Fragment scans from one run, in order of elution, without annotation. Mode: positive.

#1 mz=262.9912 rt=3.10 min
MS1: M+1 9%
47.062	20
70.944	20
73.940	20
85.065	20
98.978	60
100.992	20
103.974	20
104.992	100
109.991	20
115.028	20
127.064	20
138.088	20
147.094	20
160.079	40
172.097	20
173.092	20
178.845	20
232.080	100

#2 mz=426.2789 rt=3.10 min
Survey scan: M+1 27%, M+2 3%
44.050	36
124.847	12
143.885	12
165.094	12
179.094	12
179.214	12
192.068	12
195.042	12
212.186	12
216.069	24
232.086	12
244.958	12
254.258	12
261.937	12
263.082	12
278.110	12
283.799	12
285.252	100

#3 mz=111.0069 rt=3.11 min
42.035	2
43.967	2
47.927	2
50.930	2
51.943	2
54.036	5
54.914	2
55.043	2
56.051	5
57.982	2
58.975	2
65.996	2
66.903	2
70.070	2
81.048	47
82.055	100
83.065	23
84.045	2

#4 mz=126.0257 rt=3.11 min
41.007	30
42.036	13
42.986	13
44.037	13
45.949	13
49.936	13
51.072	13
54.995	13
56.051	13
57.071	15
60.893	13
63.034	13
81.047	100
82.054	30
83.061	30
84.999	15
95.039	15
113.005	45

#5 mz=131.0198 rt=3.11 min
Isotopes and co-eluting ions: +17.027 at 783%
40.065	43
41.038	50
42.925	43
43.039	43
44.033	43
46.904	43
47.060	43
53.003	43
55.061	43
57.057	50
58.065	43
61.011	43
63.939	43
70.069	50
71.052	50
103.053	50
104.058	100
112.923	100

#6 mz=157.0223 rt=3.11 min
40.962	3
41.976	3
43.022	3
44.980	3
54.986	18
55.958	4
56.966	7
71.957	7
73.919	4
74.050	4
74.930	46
84.066	4
97.039	4
97.995	4
98.977	100
125.136	4
130.071	14
140.051	7

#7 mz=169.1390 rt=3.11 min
41.038	11
56.967	11
57.071	21
67.056	11
68.048	11
69.044	21
73.068	11
74.931	21
78.032	11
81.053	21
93.074	21
95.072	21
96.046	100
98.978	42
109.081	21
134.067	21
151.064	21
152.075	21

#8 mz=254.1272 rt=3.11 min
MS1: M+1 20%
107.052	3
119.040	3
141.069	3
148.017	3
151.092	3
157.068	6
166.031	3
167.087	2
168.136	3
169.093	2
189.229	3
208.079	3
210.128	3
212.080	9
226.090	3
236.213	3
240.762	3
254.126	100

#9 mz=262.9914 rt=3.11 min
45.994	20
54.076	20
71.003	20
82.033	20
91.058	20
104.995	100
115.028	20
125.094	20
133.070	20
142.070	20
144.074	20
147.082	20
149.081	20
149.849	20
199.108	60
232.090	60
245.088	40
254.131	60

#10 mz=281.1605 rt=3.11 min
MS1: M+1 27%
56.967	9
57.995	19
86.101	19
88.032	9
98.978	9
124.899	9
134.067	9
136.064	100
146.097	9
149.030	19
150.030	28
151.037	47
152.078	47
154.095	9
160.999	9
202.056	19
232.088	19
263.101	19

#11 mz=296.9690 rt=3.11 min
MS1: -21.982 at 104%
44.996	20
47.067	20
71.972	20
81.067	20
83.049	20
86.100	20
110.077	20
116.052	20
123.132	40
125.101	20
136.082	20
140.074	60
149.026	20
150.030	40
154.937	40
172.950	40
196.953	60
214.963	100

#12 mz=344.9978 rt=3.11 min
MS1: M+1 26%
62.907	33
89.043	33
98.989	67
104.998	100
128.824	33
135.084	33
141.856	33
180.983	33
194.248	33
210.083	67
214.965	33
240.963	33
243.985	33
252.012	33
260.057	33
300.107	33
302.099	33
328.096	67

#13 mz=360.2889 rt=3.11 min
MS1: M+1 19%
56.050	10
60.084	19
72.085	19
85.030	100
86.100	10
100.981	10
103.039	29
136.063	10
144.108	10
145.054	39
163.153	19
180.996	10
181.163	10
184.236	10
187.111	10
196.947	19
214.961	19
360.284	49

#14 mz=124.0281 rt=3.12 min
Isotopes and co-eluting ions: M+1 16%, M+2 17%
40.988	5
42.038	100
43.038	6
43.918	5
48.927	5
51.053	5
53.037	6
55.894	5
58.051	5
60.897	5
69.035	6
79.039	6
80.049	6
81.056	11
83.000	34
101.008	6
106.029	6
111.009	17

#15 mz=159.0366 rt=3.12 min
42.034	7
54.986	27
56.963	14
57.934	7
61.027	7
68.049	7
71.953	58
76.931	34
83.003	7
84.992	7
95.053	7
98.975	100
101.010	14
104.058	7
115.066	7
116.996	7
118.890	7
124.060	14

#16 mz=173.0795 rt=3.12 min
40.937	14
65.040	14
70.878	14
76.929	14
77.039	14
86.029	14
91.056	27
95.087	14
98.977	27
101.057	14
103.053	14
111.033	14
112.924	27
118.068	100
119.839	14
128.052	14
130.065	14
146.063	27

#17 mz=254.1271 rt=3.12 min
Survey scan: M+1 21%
47.922	3
87.044	3
98.880	3
100.051	3
102.959	3
133.922	3
136.071	3
140.975	7
147.004	3
152.078	3
157.077	3
168.085	3
186.847	3
192.094	3
210.134	7
212.078	7
213.080	7
254.126	100

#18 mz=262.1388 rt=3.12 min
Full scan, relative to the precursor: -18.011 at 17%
59.053	33
83.051	33
86.889	33
95.057	67
96.089	33
98.023	67
98.977	67
100.042	67
102.975	33
110.034	33
113.065	33
116.039	67
124.080	100
142.090	100
175.004	100
184.101	67
202.118	67
254.122	100

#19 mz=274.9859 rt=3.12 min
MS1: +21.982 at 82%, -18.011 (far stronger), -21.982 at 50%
44.044	25
80.947	50
85.070	25
85.887	25
93.000	25
98.978	100
102.094	25
109.057	25
137.996	50
146.830	25
148.903	25
154.930	25
166.854	25
170.209	25
174.076	25
174.906	50
177.023	25
214.965	50

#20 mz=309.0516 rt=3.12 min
42.036	4
59.061	100
70.006	4
84.072	4
98.980	9
105.070	4
120.087	9
123.080	4
136.069	13
138.029	4
140.007	9
142.007	4
170.057	4
176.883	4
178.784	4
179.124	4
183.012	4
227.021	9

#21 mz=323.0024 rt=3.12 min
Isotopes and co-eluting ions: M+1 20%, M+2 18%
59.057	5
73.079	5
93.044	5
98.977	92
104.997	5
144.079	5
165.134	5
196.945	5
198.963	5
200.230	5
204.945	5
205.049	5
213.839	5
224.051	5
240.993	100
259.007	10
288.754	10
306.195	10

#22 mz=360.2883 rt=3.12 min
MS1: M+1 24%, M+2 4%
40.914	5
60.081	16
78.936	5
85.030	100
98.982	5
100.856	5
110.068	5
116.060	5
125.086	5
133.099	5
138.176	5
145.057	11
163.146	5
180.974	5
196.949	11
214.961	16
240.995	11
360.287	22

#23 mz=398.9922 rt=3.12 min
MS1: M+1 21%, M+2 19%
59.063	20
85.026	20
98.977	20
101.061	20
111.049	20
180.979	40
209.788	20
212.987	20
237.994	20
251.889	20
255.951	20
256.095	20
256.971	100
277.712	20
279.100	20
296.958	20
299.893	40
360.282	40

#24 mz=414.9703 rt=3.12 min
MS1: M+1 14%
61.919	9
98.975	9
121.020	9
136.069	9
146.922	9
154.953	9
159.097	9
163.205	9
196.222	9
211.227	9
214.961	9
252.063	9
256.975	100
274.988	9
303.249	9
318.243	9
326.014	9
329.176	9

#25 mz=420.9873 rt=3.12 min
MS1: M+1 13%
60.041	13
83.888	13
104.992	38
136.063	13
148.949	13
166.829	13
172.917	13
180.978	13
198.977	13
237.987	13
249.932	13
256.977	51
259.912	13
260.100	13
312.935	25
338.980	38
376.274	100
393.237	25

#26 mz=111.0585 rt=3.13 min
40.919	2
41.040	2
42.038	2
45.973	2
54.035	9
55.044	6
56.050	7
56.971	2
60.927	2
66.036	4
68.049	2
70.072	2
71.956	6
81.047	40
82.055	100
83.062	30
95.064	2
111.061	4

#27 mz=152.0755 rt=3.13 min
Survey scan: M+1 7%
41.040	5
54.035	5
59.050	5
65.040	45
67.055	9
78.038	9
79.055	18
81.045	9
82.055	18
83.061	9
92.052	100
93.056	14
106.067	18
107.079	14
108.081	75
110.062	9
124.074	9
152.071	57

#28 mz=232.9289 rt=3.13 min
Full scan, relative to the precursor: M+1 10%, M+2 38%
85.031	16
98.977	100
112.926	16
124.038	16
124.955	16
132.883	16
133.083	16
144.996	16
146.066	14
150.902	14
151.125	14
153.818	14
154.937	16
159.976	14
160.100	14
161.096	16
190.168	16
191.175	16

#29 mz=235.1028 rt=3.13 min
45.033	25
56.969	25
79.055	50
82.032	25
98.978	100
109.087	25
124.069	25
132.890	25
140.145	21
144.908	21
149.987	21
150.135	25
150.826	21
155.074	50
156.080	25
174.085	25
175.002	25
192.162	25

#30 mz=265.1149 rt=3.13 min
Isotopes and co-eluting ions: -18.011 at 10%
82.031	14
84.049	2
112.044	5
119.039	2
136.064	100
148.071	5
176.056	1
177.076	2
178.080	11
196.970	1
202.078	1
217.101	2
223.980	3
229.096	1
230.072	2
247.103	1

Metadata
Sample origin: Homo sapiens
Acquired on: ABI Sciex 6600 TripleTOF
Strain: MCF-7
Material: breast cancer cells
Genotype: YEATS8 knockdown
Sample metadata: sample source: MCF-7 cell
Study: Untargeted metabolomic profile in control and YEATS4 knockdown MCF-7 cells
